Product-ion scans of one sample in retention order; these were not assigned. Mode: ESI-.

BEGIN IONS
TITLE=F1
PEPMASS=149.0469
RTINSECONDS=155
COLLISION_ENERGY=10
149.0472 100
61.9885 60
63.9926 58
73.9785 11
END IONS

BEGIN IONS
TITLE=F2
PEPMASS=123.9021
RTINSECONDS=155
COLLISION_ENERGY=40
123.9022 100
59.0138 12
END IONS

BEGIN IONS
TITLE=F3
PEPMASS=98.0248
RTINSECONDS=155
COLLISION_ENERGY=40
98.0248 100
96.4316 10
END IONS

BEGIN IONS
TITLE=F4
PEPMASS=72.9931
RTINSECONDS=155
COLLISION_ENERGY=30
72.9932 100
58.7556 19
53.8443 18
END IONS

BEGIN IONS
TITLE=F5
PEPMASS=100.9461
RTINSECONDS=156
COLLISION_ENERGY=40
100.9463 100
51.7879 10
69.1422 10
56.4502 9
END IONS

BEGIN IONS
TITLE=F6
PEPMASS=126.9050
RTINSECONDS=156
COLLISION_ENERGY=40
126.9051 100
59.0140 5
107.6889 1
END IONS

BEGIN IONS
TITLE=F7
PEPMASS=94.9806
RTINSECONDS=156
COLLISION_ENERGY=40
76.9700 100
94.9807 83
68.0143 17
END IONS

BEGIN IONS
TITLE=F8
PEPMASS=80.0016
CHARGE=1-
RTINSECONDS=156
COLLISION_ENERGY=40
80.0018 100
58.2600 15
END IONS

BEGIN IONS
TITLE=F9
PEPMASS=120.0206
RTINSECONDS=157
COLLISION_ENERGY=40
93.0207 100
61.9884 52
66.0098 14
END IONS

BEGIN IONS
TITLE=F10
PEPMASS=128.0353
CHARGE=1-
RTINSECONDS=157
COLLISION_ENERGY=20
128.0354 100
88.4775 2
57.5077 2
63.1591 2
END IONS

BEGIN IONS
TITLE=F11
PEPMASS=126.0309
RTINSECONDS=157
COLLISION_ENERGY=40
126.0311 100
71.9731 17
55.0305 16
END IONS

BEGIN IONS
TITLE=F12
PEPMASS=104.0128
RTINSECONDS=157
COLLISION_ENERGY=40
104.0129 100
61.9884 8
86.0318 5
85.0336 5
END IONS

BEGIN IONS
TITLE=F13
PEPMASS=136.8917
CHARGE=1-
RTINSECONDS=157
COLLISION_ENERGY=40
136.8918 100
93.0346 13
END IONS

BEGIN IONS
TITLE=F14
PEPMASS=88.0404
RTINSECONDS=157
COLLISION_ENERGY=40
88.0404 100
80.3069 4
70.6898 3
84.3965 3
END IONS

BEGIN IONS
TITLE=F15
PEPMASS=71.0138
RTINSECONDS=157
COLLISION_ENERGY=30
71.0139 100
51.3951 19
54.4330 17
60.8093 16
END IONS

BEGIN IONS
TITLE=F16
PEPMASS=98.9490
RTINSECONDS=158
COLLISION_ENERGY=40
98.9491 100
59.0140 10
88.0052 4
85.1014 3
89.8737 3
89.1156 3
END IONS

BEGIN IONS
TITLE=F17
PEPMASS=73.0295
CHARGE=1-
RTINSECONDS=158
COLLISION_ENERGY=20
52.0774 100
66.2394 99
64.7000 97
71.4495 95
51.3146 94
55.8540 93
54.5244 90
64.7707 90
62.1485 87
57.9388 87
END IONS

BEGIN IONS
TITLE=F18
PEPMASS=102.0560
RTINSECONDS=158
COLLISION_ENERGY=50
61.9882 100
63.7390 60
58.5720 54
102.0559 53
END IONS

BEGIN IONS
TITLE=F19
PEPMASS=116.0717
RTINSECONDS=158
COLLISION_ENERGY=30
116.0715 100
99.9258 26
113.0573 13
END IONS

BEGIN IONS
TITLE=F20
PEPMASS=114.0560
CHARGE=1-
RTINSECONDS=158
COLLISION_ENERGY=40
114.0563 100
55.9342 17
76.4008 15
82.8022 15
86.9549 14
END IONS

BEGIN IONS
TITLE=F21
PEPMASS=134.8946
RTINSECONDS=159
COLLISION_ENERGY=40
134.8948 100
66.0098 68
108.0317 41
93.0207 28
92.0256 17
65.0149 4
105.0691 4
51.0544 3
END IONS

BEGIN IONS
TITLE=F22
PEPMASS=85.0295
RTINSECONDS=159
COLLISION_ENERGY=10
85.0297 100
57.9936 66
END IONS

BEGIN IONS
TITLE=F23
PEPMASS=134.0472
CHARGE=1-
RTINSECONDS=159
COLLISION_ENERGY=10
134.0474 100
107.0244 1
END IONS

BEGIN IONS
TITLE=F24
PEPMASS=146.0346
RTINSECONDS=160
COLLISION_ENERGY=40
61.9884 100
66.0098 22
146.0365 14
119.0238 5
118.0162 4
92.0130 3
73.9618 2
END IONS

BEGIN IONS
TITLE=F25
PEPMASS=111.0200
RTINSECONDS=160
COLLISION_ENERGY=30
111.0201 100
53.0969 8
80.5599 7
75.5262 6
54.5408 6
END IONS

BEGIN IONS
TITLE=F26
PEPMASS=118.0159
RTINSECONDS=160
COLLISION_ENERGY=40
118.0160 100
90.0099 35
66.0101 9
END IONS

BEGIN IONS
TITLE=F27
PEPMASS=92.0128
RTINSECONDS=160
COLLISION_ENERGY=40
65.0145 100
66.0099 74
64.0126 21
END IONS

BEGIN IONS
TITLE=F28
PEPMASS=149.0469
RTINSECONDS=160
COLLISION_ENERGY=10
149.0471 100
63.9927 55
61.9885 50
END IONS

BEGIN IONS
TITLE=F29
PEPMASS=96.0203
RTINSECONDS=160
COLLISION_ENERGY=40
96.0204 100
52.9389 3
68.0143 2
80.0310 2
END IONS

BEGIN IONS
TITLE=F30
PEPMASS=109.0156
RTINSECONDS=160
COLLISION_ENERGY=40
109.0157 100
66.0100 10
77.5021 5
END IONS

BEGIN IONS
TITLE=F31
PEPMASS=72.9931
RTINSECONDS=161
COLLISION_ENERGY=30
72.9932 100
63.9966 19
59.3952 19
END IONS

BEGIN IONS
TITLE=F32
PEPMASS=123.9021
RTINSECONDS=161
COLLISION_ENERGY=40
123.9020 100
59.0140 9
98.9758 8
END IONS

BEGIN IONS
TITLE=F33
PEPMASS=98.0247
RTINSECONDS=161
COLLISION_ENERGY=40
98.0249 100
65.7923 16
85.8074 13
END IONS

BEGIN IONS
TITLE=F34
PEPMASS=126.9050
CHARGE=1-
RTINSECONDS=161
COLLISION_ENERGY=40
126.9049 100
59.0139 3
97.8379 1
END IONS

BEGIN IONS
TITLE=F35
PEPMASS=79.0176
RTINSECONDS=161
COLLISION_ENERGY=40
79.0176 100
54.9786 10
53.6777 9
END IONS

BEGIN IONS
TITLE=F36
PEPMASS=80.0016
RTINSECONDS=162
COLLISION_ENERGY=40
80.0017 100
50.5448 14
END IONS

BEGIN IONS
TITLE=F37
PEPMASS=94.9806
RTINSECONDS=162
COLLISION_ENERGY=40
76.9701 100
94.9806 87
END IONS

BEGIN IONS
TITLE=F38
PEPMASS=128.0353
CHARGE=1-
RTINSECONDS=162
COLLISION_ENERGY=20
128.0354 100
97.7812 2
78.6700 2
END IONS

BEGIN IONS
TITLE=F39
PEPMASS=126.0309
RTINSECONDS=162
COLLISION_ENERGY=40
126.0305 100
55.0302 22
102.8678 15
END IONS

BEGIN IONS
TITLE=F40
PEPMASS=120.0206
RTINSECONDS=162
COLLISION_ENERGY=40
93.0206 100
61.9884 53
66.0098 15
END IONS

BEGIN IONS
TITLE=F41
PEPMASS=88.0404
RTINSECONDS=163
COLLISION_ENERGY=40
88.0405 100
58.7126 4
80.0670 4
END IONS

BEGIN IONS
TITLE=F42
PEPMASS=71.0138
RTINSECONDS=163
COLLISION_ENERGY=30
71.0138 100
68.2570 19
END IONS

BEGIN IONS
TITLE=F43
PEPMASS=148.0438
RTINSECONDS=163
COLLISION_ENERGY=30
61.9884 100
62.9856 56
103.9566 18
END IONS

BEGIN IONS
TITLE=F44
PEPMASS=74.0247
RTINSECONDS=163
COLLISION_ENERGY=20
74.0247 100
74.0038 8
END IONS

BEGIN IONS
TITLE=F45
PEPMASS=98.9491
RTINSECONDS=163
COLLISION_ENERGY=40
98.9492 100
59.0140 8
60.6452 3
END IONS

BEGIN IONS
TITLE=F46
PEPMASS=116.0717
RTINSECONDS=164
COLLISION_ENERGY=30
116.0716 100
98.0252 19
END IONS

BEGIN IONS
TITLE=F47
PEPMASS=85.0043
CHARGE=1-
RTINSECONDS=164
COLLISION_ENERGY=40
84.0329 100
END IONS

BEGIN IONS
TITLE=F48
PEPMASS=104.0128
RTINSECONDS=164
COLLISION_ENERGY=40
104.0129 100
96.9416 4
96.6077 4
END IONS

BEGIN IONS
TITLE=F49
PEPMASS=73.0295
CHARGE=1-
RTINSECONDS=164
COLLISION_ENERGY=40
69.0625 100
END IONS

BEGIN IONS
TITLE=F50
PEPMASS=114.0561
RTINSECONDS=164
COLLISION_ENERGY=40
114.0562 100
80.8114 12
100.7857 12
END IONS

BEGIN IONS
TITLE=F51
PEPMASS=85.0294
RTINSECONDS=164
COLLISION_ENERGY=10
57.9935 100
85.0297 93
END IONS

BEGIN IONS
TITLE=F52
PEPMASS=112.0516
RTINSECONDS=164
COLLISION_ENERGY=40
112.0517 100
68.0016 5
END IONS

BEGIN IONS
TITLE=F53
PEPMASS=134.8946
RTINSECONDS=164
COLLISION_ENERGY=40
134.8948 100
66.0098 72
108.0315 39
93.0209 30
92.0256 21
99.9257 6
65.0146 5
83.0365 5
END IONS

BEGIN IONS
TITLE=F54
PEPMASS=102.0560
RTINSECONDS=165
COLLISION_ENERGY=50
61.9886 100
79.5820 74
57.1886 68
79.4856 60
54.3849 58
END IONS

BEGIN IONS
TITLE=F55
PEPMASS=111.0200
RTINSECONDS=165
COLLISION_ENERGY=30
111.0202 100
74.8383 7
91.9180 6
79.5927 6
71.9166 5
74.8322 5
END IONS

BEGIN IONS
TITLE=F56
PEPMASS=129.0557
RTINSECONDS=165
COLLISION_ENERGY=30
129.0557 100
92.7092 80
END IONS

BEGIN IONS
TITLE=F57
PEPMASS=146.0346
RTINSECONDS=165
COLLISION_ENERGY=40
61.9884 100
66.0098 24
146.0365 19
119.0241 7
118.0161 5
92.0133 3
64.0069 2
117.9134 2
53.9660 1
END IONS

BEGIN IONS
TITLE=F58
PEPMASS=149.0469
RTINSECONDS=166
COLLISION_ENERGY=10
149.0476 100
61.9886 83
63.9928 63
END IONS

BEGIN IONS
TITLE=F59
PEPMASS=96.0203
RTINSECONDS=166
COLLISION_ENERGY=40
96.0204 100
51.1279 2
52.5702 2
87.3684 2
END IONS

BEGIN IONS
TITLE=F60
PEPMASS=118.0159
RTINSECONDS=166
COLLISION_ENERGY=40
118.0159 100
90.0097 28
66.0097 6
100.9261 6
74.0247 5
53.9205 4
END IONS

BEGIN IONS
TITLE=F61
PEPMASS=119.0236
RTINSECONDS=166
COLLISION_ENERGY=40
76.9700 100
66.0098 97
61.9884 37
93.0209 32
94.9808 21
92.0132 19
END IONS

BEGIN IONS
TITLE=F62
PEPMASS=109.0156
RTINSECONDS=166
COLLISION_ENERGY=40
109.0157 100
62.1668 21
68.1729 21
82.0440 21
64.5715 19
END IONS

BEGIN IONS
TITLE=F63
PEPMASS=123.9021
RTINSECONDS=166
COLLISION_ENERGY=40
123.9024 100
59.0138 9
89.9015 8
80.0509 8
106.9206 7
END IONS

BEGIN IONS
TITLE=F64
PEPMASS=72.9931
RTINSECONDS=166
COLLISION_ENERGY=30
72.9932 100
66.5136 22
55.6089 21
END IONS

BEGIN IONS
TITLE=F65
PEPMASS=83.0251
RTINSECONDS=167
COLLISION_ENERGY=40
83.0251 100
68.0016 6
END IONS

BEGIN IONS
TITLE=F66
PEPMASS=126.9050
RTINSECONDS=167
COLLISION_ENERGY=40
126.9051 100
59.0138 5
78.9859 2
82.9672 2
59.0175 1
END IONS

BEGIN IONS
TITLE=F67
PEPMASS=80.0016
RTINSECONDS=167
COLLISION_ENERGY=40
80.0017 100
51.3884 17
END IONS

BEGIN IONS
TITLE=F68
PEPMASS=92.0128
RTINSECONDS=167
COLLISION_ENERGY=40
66.0099 100
65.0148 92
85.8877 18
END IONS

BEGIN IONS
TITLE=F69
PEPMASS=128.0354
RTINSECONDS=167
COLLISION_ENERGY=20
128.0354 100
127.8974 4
128.0719 3
END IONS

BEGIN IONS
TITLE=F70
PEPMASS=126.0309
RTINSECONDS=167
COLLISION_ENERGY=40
126.0308 100
55.0300 19
70.1432 15
66.4211 14
100.2775 14
118.4671 13
52.2649 13
59.8595 13
74.4528 13
87.6731 13
END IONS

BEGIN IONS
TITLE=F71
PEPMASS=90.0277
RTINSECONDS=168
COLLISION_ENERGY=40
90.0281 100
67.6039 11
63.7161 10
73.5337 9
END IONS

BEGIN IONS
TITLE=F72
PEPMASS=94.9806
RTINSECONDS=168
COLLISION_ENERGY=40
76.9701 100
94.9807 56
68.0141 16
END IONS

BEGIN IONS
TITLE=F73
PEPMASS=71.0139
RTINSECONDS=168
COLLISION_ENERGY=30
71.0140 100
63.6498 18
END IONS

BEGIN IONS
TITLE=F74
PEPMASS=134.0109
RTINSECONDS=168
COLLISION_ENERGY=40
107.0363 100
134.0116 56
66.0098 50
92.0253 23
107.0237 22
END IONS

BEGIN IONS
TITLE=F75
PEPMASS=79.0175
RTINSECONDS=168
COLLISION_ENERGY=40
79.0176 100
78.9189 82
78.9591 16
END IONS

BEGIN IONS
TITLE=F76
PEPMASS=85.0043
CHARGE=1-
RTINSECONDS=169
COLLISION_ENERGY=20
81.4745 100
50.9764 97
END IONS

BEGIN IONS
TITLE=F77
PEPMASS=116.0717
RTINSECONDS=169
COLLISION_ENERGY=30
116.0721 100
116.0259 74
115.9223 29
116.0350 17
END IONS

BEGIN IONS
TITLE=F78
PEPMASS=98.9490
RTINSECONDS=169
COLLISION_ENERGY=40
98.9491 100
71.4496 3
END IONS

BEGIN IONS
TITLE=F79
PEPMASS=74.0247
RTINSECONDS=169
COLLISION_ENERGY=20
74.0248 100
50.6855 3
END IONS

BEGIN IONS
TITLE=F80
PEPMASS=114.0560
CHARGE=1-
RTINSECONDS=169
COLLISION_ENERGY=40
114.0562 100
62.3858 17
76.4777 14
52.4057 12
END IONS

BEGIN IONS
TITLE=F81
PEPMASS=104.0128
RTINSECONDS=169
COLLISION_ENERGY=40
104.0127 100
76.9306 6
61.9884 6
64.9254 6
END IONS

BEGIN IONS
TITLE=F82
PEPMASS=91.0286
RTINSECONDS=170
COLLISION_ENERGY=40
91.0290 100
69.3628 14
54.8711 13
64.0064 13
70.4487 13
END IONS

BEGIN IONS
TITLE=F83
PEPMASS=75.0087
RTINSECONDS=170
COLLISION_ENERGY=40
75.0088 100
END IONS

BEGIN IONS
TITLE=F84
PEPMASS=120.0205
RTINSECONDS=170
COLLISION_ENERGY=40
93.0208 100
61.9885 50
66.0099 13
END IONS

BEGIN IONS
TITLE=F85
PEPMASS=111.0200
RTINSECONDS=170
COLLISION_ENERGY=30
111.0200 100
66.5977 7
50.4799 6
53.3488 6
END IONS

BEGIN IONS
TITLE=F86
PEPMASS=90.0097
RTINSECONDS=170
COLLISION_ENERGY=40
90.0100 100
71.8375 15
73.6876 13
END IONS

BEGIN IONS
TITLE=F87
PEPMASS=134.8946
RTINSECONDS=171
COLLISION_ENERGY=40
134.8948 100
66.0098 70
108.0317 43
93.0208 37
92.0254 19
99.9259 3
END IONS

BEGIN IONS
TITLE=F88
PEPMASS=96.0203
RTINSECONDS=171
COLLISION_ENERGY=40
96.0202 100
59.5324 8
END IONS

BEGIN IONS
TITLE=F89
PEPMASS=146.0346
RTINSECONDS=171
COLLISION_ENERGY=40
61.9884 100
66.0098 22
146.0362 17
118.0164 5
119.0244 3
92.0127 3
END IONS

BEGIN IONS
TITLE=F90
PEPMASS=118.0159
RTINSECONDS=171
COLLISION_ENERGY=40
118.0160 100
90.0098 35
66.0100 10
100.9259 6
100.0287 4
64.0066 4
END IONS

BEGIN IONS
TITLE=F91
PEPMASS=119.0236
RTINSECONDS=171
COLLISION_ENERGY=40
76.9701 100
66.0099 98
61.9883 52
93.0210 31
94.9808 23
92.0131 18
101.0062 12
65.0148 12
57.9146 9
END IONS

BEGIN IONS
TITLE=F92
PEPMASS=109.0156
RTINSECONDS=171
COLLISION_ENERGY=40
109.0154 100
66.0097 28
91.9956 22
62.0733 22
78.0652 20
51.0486 18
END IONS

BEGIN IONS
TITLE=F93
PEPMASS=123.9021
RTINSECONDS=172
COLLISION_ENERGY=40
123.9023 100
59.0140 9
95.9185 7
END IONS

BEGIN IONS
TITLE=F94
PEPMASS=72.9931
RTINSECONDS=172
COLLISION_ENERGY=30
72.9934 100
50.7844 24
65.2847 23
END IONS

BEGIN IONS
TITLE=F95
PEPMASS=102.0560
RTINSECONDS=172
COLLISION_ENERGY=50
61.9883 100
102.0562 80
59.5403 64
79.5402 57
END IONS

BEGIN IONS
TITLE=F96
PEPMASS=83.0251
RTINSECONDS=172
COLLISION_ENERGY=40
83.0251 100
68.0016 5
57.7481 1
END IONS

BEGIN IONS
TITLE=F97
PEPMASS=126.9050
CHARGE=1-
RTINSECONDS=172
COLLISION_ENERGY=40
126.9051 100
59.0139 5
91.7044 2
73.3220 1
END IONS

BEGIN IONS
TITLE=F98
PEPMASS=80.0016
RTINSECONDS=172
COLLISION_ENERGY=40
80.0015 100
END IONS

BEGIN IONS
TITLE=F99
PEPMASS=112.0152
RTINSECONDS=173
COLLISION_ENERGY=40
112.0158 100
68.0016 99
END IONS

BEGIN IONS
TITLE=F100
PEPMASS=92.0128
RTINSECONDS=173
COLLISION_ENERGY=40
65.0146 100
66.0099 63
77.0251 16
END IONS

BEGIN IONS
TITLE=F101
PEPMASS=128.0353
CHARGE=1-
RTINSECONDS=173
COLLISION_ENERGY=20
128.0354 100
72.7877 2
54.7502 2
80.6581 2
59.7928 2
52.2154 2
END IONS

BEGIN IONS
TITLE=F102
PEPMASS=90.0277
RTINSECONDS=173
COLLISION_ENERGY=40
90.0277 100
52.2647 6
76.4318 6
72.8748 6
63.8566 5
END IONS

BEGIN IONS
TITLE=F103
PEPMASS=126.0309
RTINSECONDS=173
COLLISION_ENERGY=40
126.0311 100
55.0303 22
54.9093 13
END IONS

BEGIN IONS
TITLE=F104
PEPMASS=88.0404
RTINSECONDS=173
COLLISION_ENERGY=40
88.0405 100
68.5576 3
50.9926 3
END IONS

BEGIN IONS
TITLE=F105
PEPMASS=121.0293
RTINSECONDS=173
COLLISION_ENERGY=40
121.0285 100
94.0243 48
93.0206 30
66.0098 19
94.0175 17
61.9887 17
END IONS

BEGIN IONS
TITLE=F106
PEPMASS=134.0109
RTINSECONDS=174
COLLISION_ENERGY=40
107.0364 100
134.0112 61
66.0098 43
92.0255 26
107.0237 21
END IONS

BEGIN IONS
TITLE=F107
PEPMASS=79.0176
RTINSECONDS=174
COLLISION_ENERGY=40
79.0177 100
78.9191 44
END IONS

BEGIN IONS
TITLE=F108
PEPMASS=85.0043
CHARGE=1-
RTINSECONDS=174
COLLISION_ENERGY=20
59.4262 100
END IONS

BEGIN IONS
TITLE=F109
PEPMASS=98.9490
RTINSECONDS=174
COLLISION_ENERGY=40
98.9491 100
59.0140 10
90.7770 4
77.3121 4
93.8290 4
71.8303 3
96.1966 3
END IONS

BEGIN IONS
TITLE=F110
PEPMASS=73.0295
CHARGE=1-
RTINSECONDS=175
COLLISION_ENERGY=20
71.2298 100
57.4752 99
END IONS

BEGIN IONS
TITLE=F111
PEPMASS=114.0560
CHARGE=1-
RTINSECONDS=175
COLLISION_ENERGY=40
114.0558 100
95.4653 13
71.3164 13
END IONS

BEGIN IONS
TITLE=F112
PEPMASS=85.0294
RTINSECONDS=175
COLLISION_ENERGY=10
85.0300 100
57.9935 56
END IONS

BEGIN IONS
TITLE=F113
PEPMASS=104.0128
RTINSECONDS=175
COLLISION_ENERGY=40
104.0129 100
77.3050 6
73.0762 6
61.9886 6
56.8635 6
END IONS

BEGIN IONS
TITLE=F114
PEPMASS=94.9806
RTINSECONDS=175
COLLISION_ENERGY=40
94.9807 100
76.9701 93
END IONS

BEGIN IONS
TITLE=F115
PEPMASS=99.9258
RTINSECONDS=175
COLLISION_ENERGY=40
99.9259 100
73.3049 14
70.8709 13
END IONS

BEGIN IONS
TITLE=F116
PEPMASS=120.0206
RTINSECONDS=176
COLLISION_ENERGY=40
93.0206 100
61.9884 55
66.0097 12
65.0145 3
END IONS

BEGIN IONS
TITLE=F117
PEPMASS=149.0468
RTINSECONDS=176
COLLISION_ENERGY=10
149.0472 100
61.9884 64
63.9925 58
82.8796 12
END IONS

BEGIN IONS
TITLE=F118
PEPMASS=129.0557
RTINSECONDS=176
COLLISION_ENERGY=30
129.0563 100
101.6056 72
65.4704 63
END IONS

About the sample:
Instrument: Thermo Orbitrap Exploris 120
Run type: pooled QC
Method: QC scan range m/z 70-160
Sample: chromatography: HILIC; Atlantis Premier BEH Z-HILIC Column (2.1 × 100 mm, 1.7 μm); material: Colon
Title: Untargeted metabolomics of the colon tissues from TIGARf/f mice and TIGARf/fVil1-Cre mice
Accession: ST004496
